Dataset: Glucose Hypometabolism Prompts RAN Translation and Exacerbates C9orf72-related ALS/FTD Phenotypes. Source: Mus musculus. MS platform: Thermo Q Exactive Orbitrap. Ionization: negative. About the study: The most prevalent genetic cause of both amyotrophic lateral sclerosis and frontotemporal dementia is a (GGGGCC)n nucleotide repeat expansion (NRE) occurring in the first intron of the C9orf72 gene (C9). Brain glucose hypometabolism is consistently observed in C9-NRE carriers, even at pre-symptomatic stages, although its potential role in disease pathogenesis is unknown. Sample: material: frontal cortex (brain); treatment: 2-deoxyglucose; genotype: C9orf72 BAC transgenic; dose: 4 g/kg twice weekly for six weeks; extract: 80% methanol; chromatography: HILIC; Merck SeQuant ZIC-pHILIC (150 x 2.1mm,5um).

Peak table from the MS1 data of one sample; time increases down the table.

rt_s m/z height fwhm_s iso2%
833 175.946 3.5e4 44 -
833 189.040 2.9e4 34 -
834 190.036 1.1e5 13 -
834 262.963 1.0e5 18 -
834 280.013 2.8e4 11 -
836 317.099 7.5e4 11 -
836 253.924 5.0e4 41 -
836 258.921 3.7e4 70 -
836 135.945 3.0e4 41 -
836 229.954 2.6e4 50 -
837 282.029 5.6e4 16 -
837 254.921 3.9e4 22 -
838 139.007 4.5e4 52 -
838 356.898 3.9e4 53 -
838 278.921 3.4e4 68 -
838 313.891 2.7e4 37 -
840 259.013 3.4e5 17 5
840 234.914 2.2e5 41 -
840 330.902 2.0e5 41 11
840 312.891 1.7e5 42 -
840 348.912 8.6e4 42 -
840 270.935 4.3e4 41 -
840 390.869 3.7e4 21 -
840 408.879 3.6e4 39 -
840 426.889 3.4e4 41 -
840 119.031 3.3e4 24 -
840 89.027 2.9e4 24 -
841 154.975 1.4e5 13 -
842 124.007 1.3e5 17 -
842 170.997 1.1e5 100 -
842 209.030 7.5e4 71 -
842 152.002 6.2e4 13 -
842 83.025 3.8e4 304 -
842 254.034 3.4e4 11 -
842 232.952 3.1e4 13 -
842 176.944 2.6e4 44 -
842 226.942 2.6e4 12 -
844 366.937 6.7e4 11 -
844 218.013 5.5e4 13 -
844 288.960 4.9e4 13 -
